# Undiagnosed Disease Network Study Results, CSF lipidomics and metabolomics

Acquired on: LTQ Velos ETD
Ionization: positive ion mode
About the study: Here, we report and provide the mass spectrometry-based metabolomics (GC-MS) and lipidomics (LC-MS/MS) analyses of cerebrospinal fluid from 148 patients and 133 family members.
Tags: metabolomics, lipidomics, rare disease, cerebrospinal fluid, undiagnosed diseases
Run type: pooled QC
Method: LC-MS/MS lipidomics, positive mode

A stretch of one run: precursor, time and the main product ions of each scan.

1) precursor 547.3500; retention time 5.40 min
245.0322:7 247.0154:56 284.8782:9 411.8267:5 415.2022:5 421.1015:100 448.8520:6 457.1748:5 458.2827:12 459.2710:5 462.2024:5 465.2512:4 486.1741:7 487.1525:79 488.1907:17 489.2423:5 490.9458:31 511.1123:5 528.5341:7 529.3595:34 530.3967:33 538.4984:10

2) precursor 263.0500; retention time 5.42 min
93.0715:3 95.0806:3 121.0443:5 123.0509:8 133.0799:5 136.9303:5 149.1556:7 151.1686:4 163.1453:4 165.0100:11 179.2154:5 189.1725:3 203.2215:9 204.2151:6 205.1446:6 207.1752:7 217.2668:6 221.0081:3 226.9573:3 231.1405:3 244.2664:3 245.2955:100

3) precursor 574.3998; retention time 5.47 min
183.0072:3 184.0466:13 203.1900:3 329.1564:5 386.2722:6 425.1075:4 431.1826:4 432.1393:4 477.1682:3 486.7030:7 487.3565:11 488.2769:4 494.1547:9 514.2030:5 515.0189:3 518.1746:3 532.2507:4 555.5406:6 556.5211:24 557.1322:100 566.0829:8 574.4069:10

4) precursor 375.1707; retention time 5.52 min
263.0464:43 319.1087:100 375.1716:64

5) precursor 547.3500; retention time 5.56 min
247.0474:3 295.1713:3 325.1687:5 341.1905:3 353.1169:4 373.2369:4 389.6509:9 415.1908:4 427.3972:3 431.3304:4 449.0322:8 457.4353:3 465.2967:8 473.1923:5 487.2349:100 488.2911:25 511.1203:5 515.2749:5 528.7015:8 529.4729:32 530.3281:57 538.5240:17

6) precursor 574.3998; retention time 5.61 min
179.0155:15 208.2230:19 273.2192:19 308.3114:8 335.1651:15 365.4410:18 369.2584:11 375.1498:15 400.0288:7 425.3731:9 431.2934:16 480.7957:17 487.3225:100 488.4919:25 489.1339:19 517.1483:9 521.4399:7 530.6605:7 542.2062:7 556.3896:31 557.1855:75 565.0446:27

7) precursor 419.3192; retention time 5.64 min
95.0852:1 109.1009:1 133.0837:5 134.0900:3 136.1058:1 149.0788:2 150.0849:2 162.1103:21 163.1165:47 190.0831:5 190.1056:2 191.0893:85 192.0954:100 208.1157:2 209.1219:67 211.2054:1 372.3082:4 373.3144:8

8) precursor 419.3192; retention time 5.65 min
162.0896:2 163.0614:6 190.0090:2 191.0414:15 192.0327:16 208.1693:5 209.0809:100 209.9039:1 372.3114:9 373.2809:12 400.2870:18 401.2782:29

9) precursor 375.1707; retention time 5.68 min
263.0466:45 319.1089:100 375.1719:64

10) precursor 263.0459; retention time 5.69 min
95.0246:7 107.0826:6 108.9857:3 123.1364:6 133.1187:6 135.1121:3 147.0010:3 149.0309:3 152.9798:3 163.1338:4 164.8189:10 167.1195:3 179.2132:3 183.1705:7 191.0911:4 204.1338:3 217.0877:6 219.1938:4 235.1523:5 244.2688:4 245.1422:100 245.8886:12

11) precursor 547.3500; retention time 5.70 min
183.1892:2 247.0318:2 263.3128:2 293.2932:2 357.2022:4 404.9917:3 415.1587:3 431.4255:2 449.1233:10 457.5006:2 461.2888:2 462.3007:3 475.3247:4 487.2076:100 488.2633:17 501.3437:2 503.5101:3 511.1222:7 529.2833:28 530.3123:45 538.1015:21 538.9210:10

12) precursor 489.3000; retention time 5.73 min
217.2021:1 297.1300:1 301.2508:1 319.1073:5 320.1123:17 321.1146:14 375.1728:10 376.1747:59 376.8374:1 377.1776:100 391.7942:8 409.8026:4 432.2381:4 433.2395:17

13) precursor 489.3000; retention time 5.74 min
375.2190:2 376.1792:8 377.1625:13 431.3291:4 432.3305:34 433.2336:100

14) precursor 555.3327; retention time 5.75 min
185.9757:23 187.0179:21 221.1210:21 346.1204:21 413.2244:18 415.3195:24 423.2298:30 439.3996:18 457.0569:43 467.1947:21 470.1543:19 471.3017:25 487.3636:20 495.1128:47 497.2646:19 499.1709:29 511.3148:25 512.3517:84 520.1392:27 537.2238:100 538.3767:47 546.5497:45

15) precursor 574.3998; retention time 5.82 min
213.1651:6 227.0656:8 265.3136:5 273.1561:12 282.1025:6 329.1516:10 353.4247:6 371.2631:15 381.3948:17 431.3488:23 437.5239:9 469.4616:7 487.3499:100 488.3406:33 496.7552:31 510.1645:6 516.4124:11 520.8428:26 539.2214:7 555.5023:10 556.5546:50 557.3763:65

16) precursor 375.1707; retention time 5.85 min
263.0465:44 319.1089:100 375.1718:64

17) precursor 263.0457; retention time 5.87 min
109.0291:8 121.0173:10 123.1244:7 124.9320:4 137.1697:4 141.1300:3 149.1860:8 151.1065:4 162.9821:7 165.1588:4 179.1703:3 183.1680:5 189.1667:7 191.2180:2 192.8382:6 203.1758:7 204.0281:2 205.2375:11 221.2464:5 231.2844:14 245.1060:100 246.1684:3

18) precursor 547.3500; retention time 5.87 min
211.1389:1 221.0587:2 284.9221:1 335.4113:1 386.9545:1 411.4049:2 415.1940:1 418.1799:1 432.2027:1 448.7203:2 474.6968:3 475.4137:11 476.2845:1 485.2055:1 487.1707:27 488.3117:7 503.2573:2 504.1355:2 529.6584:7 530.4333:12 538.3722:100 539.4282:3

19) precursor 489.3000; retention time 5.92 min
118.9612:2 185.1806:1 228.8293:2 263.0340:2 319.1078:4 320.1120:13 321.1145:13 375.1701:13 376.1747:66 377.1778:100 391.7934:5 409.8010:3 432.2397:4 433.2403:24 464.8635:2

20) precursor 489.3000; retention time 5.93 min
375.1080:1 376.0922:8 377.0891:13 431.3100:4 432.2391:31 433.1458:100

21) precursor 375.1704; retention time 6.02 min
263.0465:67 319.1089:100 375.1718:41

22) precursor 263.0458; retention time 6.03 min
97.0903:6 101.0829:9 120.9198:11 141.0543:10 151.1380:3 159.1097:3 161.1515:2 165.0416:2 175.0791:2 179.0924:7 181.1042:4 183.0648:13 184.0956:14 189.1367:5 203.1454:6 205.0775:12 207.2522:11 216.0929:12 216.9169:25 218.2569:3 227.2505:2 245.2427:100

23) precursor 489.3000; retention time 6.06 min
121.0642:4 122.0681:2 133.0855:9 165.0907:5 166.0943:3 177.1109:2 224.1440:2 233.1886:2 234.1924:4 277.2138:3 278.2185:7 319.1087:4 320.1124:18 321.1149:17 359.2059:3 360.2106:6 375.1737:9 376.1747:62 377.1777:100 391.7935:2 432.2386:4 433.2403:15

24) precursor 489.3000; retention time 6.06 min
375.1624:2 376.0976:7 377.0717:13 431.2385:3 432.1998:30 433.1444:100 471.2424:3 472.2297:36

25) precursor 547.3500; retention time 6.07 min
209.2272:4 265.2609:4 267.2115:7 284.9696:7 371.1599:4 379.2513:3 403.2262:3 414.9527:5 431.2413:6 432.3326:3 449.1607:5 460.3004:4 463.1133:7 487.1589:100 488.3360:28 489.3323:9 491.1701:4 515.5433:4 529.2440:35 530.3708:51 538.3487:41 538.9880:14

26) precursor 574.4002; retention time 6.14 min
328.2232:20 359.1758:17 368.1180:32 435.1828:18 445.0956:19 455.2321:34 475.1860:21 481.2453:100 484.2891:27 486.8959:92 488.1079:58 489.1596:23 510.8325:52 513.7471:16 515.2252:32 516.7974:56 528.2596:22 543.9984:33 549.2303:27 556.2344:85 557.2482:88 565.8708:79

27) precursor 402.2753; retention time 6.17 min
88.1004:100 131.0015:9 245.8969:9 248.1379:11 260.0762:17 279.9841:11 295.1824:10 301.1889:8 302.0866:17 315.1884:10 316.9527:10 342.0543:10 343.1807:16 344.1694:26 345.2642:10 346.1864:8 351.2311:8 374.0705:25 383.2719:14 384.1212:32 385.1754:68 394.1840:11

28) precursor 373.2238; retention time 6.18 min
100.8896:57 204.8411:44 221.8748:54 227.0322:59 254.2460:100 338.7679:47 346.7012:52

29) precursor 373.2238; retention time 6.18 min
134.9465:13 150.9873:17 163.1208:18 171.0116:14 186.9073:16 247.2318:15 253.1557:17 256.2064:28 269.2474:45 270.3405:43 299.2349:17 302.2984:34 313.3452:65 315.2287:13 319.1450:24 327.2147:17 338.3227:24 341.1469:66 345.1570:15 355.2133:100 356.2144:66 356.9840:25

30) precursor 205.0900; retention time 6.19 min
112.9724:12 135.1161:11 163.0784:10 186.1385:11 205.0863:100

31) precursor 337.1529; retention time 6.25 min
108.9971:4 123.0535:4 151.0866:12 153.0638:4 185.1656:5 193.2321:9 196.1839:5 222.9152:4 245.2863:7 249.1208:8 263.2688:7 277.2607:18 279.1793:7 281.2778:10 291.2919:12 295.1955:4 301.2663:25 305.1096:8 318.2193:4 319.1973:100 320.1597:14 337.1498:64

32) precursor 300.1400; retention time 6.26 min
99.0575:6 153.9399:6 167.1203:6 168.0799:14 183.0490:8 198.9285:15 200.2019:7 205.1771:6 208.2623:6 211.1031:8 225.1110:18 240.1963:38 240.9961:7 245.0313:13 254.1540:10 256.2746:8 258.2109:12 264.2132:63 265.1378:10 266.2525:7 282.0406:93 283.2046:100

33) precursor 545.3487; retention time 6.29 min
196.9871:16 209.0503:26 265.0052:15 267.1188:17 283.1516:17 355.2180:20 371.0956:37 375.3713:14 383.3300:24 408.9063:33 415.1789:30 425.2291:14 430.3555:27 445.9408:24 459.3713:26 467.0865:14 485.2812:70 487.2353:26 489.1278:100 507.1369:30 527.2432:56 528.2894:38

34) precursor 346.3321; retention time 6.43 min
81.0876:12 93.0638:7 95.0919:9 96.0660:9 97.0663:8 98.0872:8 107.0812:8 111.1256:8 113.0731:7 120.9897:27 125.1054:6 135.0572:22 149.1416:11 158.1682:6 163.1943:9 172.2252:11 253.2781:12 254.2501:54 271.3327:7 272.2611:100 328.2381:12 329.1699:7

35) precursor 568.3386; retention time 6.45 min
124.9473:1 183.9749:91 221.9877:2 466.2901:5 467.2983:3 471.0545:1 507.1346:2 508.2125:6 509.2451:6 510.1698:9 525.4151:1 533.0489:1 549.3501:2 550.2350:100 551.0690:13 560.0653:3

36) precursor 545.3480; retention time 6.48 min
124.9162:2 184.0268:100 185.0074:21 485.1346:4 486.1498:1 487.2825:2 526.3128:15 527.3168:86

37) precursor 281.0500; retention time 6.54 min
122.9876:8 149.0995:11 151.0925:11 161.1356:4 179.1904:4 193.1283:5 197.1823:7 205.0458:16 206.0687:60 207.0522:56 217.1067:4 221.1451:5 223.1630:13 235.1510:8 239.1392:6 245.1628:29 246.1723:13 263.2280:100 264.2655:47 264.9867:13 266.9841:6 268.9320:5

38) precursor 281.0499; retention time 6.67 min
120.9942:21 137.0020:11 147.1224:4 151.0760:11 157.0961:9 179.1620:13 184.9796:7 193.0836:10 195.0362:6 197.0542:11 198.1348:5 206.0956:61 207.0048:68 225.0156:5 235.2018:12 239.0381:5 245.0481:53 254.0391:6 262.0892:5 263.0763:100 264.1941:14 264.9730:8

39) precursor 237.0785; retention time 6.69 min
95.1317:5 103.9895:56 104.9881:7 109.0644:7 111.0507:6 113.0845:3 122.9645:5 134.9606:6 149.1891:6 159.1266:7 161.0762:5 171.0477:7 172.2251:6 177.0506:5 178.9766:15 181.1510:6 191.2451:8 195.1513:8 201.1631:7 209.1401:7 218.1354:4 219.0913:100

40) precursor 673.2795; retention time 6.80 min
198.9919:6 239.0467:1 275.0232:1 331.0853:16 349.0960:2 387.1482:20 449.0306:1 474.3550:1 505.0935:21 549.3867:5 561.1555:100 617.2183:74 673.2805:15

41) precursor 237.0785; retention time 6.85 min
103.9760:39 105.0699:4 109.1298:2 118.9253:3 123.0249:6 135.0363:3 137.0511:5 153.0662:5 159.0553:4 161.0196:4 163.0458:2 171.1448:9 177.1216:14 179.0835:10 181.0645:5 191.1384:10 195.1089:6 201.1794:9 209.0967:18 218.1801:5 219.1608:100 220.2676:4

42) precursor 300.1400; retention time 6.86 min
92.0089:11 120.9943:13 124.0794:6 128.0513:8 139.0388:8 152.0330:9 159.0454:6 168.0448:7 184.1814:6 199.1208:8 202.1133:12 212.1234:22 225.1266:12 239.9615:19 257.0903:8 258.1043:11 259.0235:12 264.1134:14 282.1080:87 283.0176:100 284.0923:6 286.1496:6

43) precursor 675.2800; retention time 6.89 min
198.9915:1 200.9888:5 239.0460:1 277.0195:1 331.0856:2 332.0886:2 333.0826:14 351.0938:2 387.1482:1 388.1515:3 389.1456:19 451.0276:1 505.0900:1 506.0968:2 507.0915:21 561.1571:3 562.1589:12 563.1536:100 618.2227:8 619.2169:75 675.2799:17

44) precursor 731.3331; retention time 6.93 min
255.2062:3 284.8647:2 411.3416:2 469.2220:4 503.1812:3 504.2863:2 505.4104:2 532.1533:3 645.9230:6 646.7520:3 655.4681:3 657.4467:4 669.4038:2 671.4688:3 673.2067:100 675.2599:3 685.1632:3 699.3394:4 700.9432:3 712.3988:3 713.4188:22 714.3773:17

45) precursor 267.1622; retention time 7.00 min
83.0884:6 109.1149:9 111.0748:8 123.0797:23 125.1042:6 137.1343:10 139.1286:5 153.1221:7 165.1183:7 167.1847:5 169.0861:25 176.1960:10 179.1020:13 193.2291:7 207.1282:11 209.2111:14 211.1307:30 225.2000:6 231.2376:24 239.2083:12 249.1866:100 250.2685:7

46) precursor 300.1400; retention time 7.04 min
101.0287:6 105.9801:9 122.8937:7 125.1119:6 151.1127:7 164.0120:7 165.0477:8 168.0938:9 200.0405:7 214.1338:6 223.2222:9 228.2372:100 230.1936:5 239.0450:9 240.2819:19 244.1294:5 245.1432:13 254.1986:6 257.1040:6 271.2758:10 282.1597:25 283.2131:38

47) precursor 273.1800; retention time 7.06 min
89.1131:4 124.1633:3 125.0953:7 147.1793:6 149.1454:5 151.0967:8 163.1422:3 169.0371:5 175.2173:6 181.2034:5 185.2272:6 191.0811:10 209.2675:7 213.1500:8 215.1677:7 225.1601:3 227.2230:14 229.2727:8 231.2063:12 241.1638:4 255.2231:100 256.2050:17

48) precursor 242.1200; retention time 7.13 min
110.0757:3 121.1145:3 125.9668:3 140.0023:6 149.0999:4 154.0686:14 162.1993:3 164.1838:11 167.1954:5 182.2102:65 186.0989:8 192.1735:4 196.1858:13 199.0653:16 200.0587:30 206.1692:9 207.0743:17 209.0909:7 210.1599:13 214.2033:6 224.1437:100 225.2624:24

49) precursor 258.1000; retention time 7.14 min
109.0483:3 114.0916:6 118.1501:3 140.0464:3 149.8900:3 152.0310:4 163.1333:3 168.1318:13 170.1666:8 179.1599:2 182.0029:6 198.1046:17 199.1314:6 200.1277:5 212.1054:6 213.1214:7 216.0700:11 217.1904:6 220.1826:4 239.2736:10 240.2964:100 241.2494:46

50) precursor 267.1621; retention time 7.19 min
97.1035:10 109.1445:6 122.9997:14 127.0773:6 129.0244:7 137.0251:10 150.9885:7 155.0929:9 165.1287:15 169.0802:29 179.1169:7 193.1291:12 203.1978:8 207.1880:22 209.1127:22 211.1401:22 221.2236:7 225.1644:7 231.1938:17 235.2895:9 249.1116:100 250.0885:9

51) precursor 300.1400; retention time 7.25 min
141.9245:5 165.0421:9 169.1263:15 177.0588:6 199.0667:8 212.0506:16 226.1058:23 228.2708:19 229.9886:14 237.1211:32 240.1483:33 244.0446:8 246.1933:10 254.2288:12 258.1330:31 264.1107:38 265.1866:14 268.2276:6 269.2761:6 281.2410:9 282.2455:100 283.1695:89

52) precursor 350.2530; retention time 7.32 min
114.9798:3 117.0873:1 142.9830:6 144.0891:5 159.1444:1 171.0790:100 189.1823:1 218.1233:92 331.3443:1 332.3848:5 333.2930:2

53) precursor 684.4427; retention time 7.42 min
184.1090:3 327.2628:1 429.0684:3 569.4325:13 600.3274:1 607.2255:10 626.4290:2 627.4108:1 628.2243:6 634.4089:22 635.3616:100 636.3228:1 650.3691:85 651.6829:4 652.3553:34 665.6937:1 666.4898:2 667.4061:3

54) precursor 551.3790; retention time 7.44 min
104.1067:2 146.9816:95 272.2961:1 346.3326:55 368.3147:6 491.3024:2 492.3073:100 551.3804:21

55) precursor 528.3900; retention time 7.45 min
90.9274:13 128.9757:11 174.1670:13 184.0730:100 262.9438:12 284.7076:12 393.4530:12 511.6235:13

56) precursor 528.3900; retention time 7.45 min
184.0111:43 511.3227:100

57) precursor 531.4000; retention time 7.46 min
104.1066:3 105.1098:1 124.9994:2 184.0729:100 185.0765:38 186.0773:29 513.3926:3 531.4001:3

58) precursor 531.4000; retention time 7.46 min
124.9378:2 184.0279:83 185.0036:32 186.0215:21 511.3558:5 512.3692:26 513.3520:100 531.3951:2

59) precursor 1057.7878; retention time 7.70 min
104.1067:53 105.1100:2 124.9996:3 184.0731:92 185.0768:4 258.1097:3 346.3331:3 511.3883:16 512.3911:4 528.3981:2 529.3987:100 530.4016:25 543.4139:1

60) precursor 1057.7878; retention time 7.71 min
511.3694:18 528.5826:5 529.3854:100 530.2999:3 543.4090:7 631.5966:2 632.4789:26 998.7223:1

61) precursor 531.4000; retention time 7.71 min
104.1066:43 105.1100:14 106.1105:2 124.9994:2 184.0729:100 185.0766:37 186.0773:25 258.1094:2 259.1111:1 347.3365:1 348.3384:2 512.3882:1 513.3940:9 531.4047:18

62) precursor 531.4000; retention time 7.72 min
184.0500:23 185.0630:9 186.0257:5 511.4460:4 512.3962:34 513.4008:100

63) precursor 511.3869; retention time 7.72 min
124.9998:2 163.0155:4 181.0262:2 184.0733:1 272.2965:1 316.3228:1 452.3154:15 453.3190:3 511.3884:100
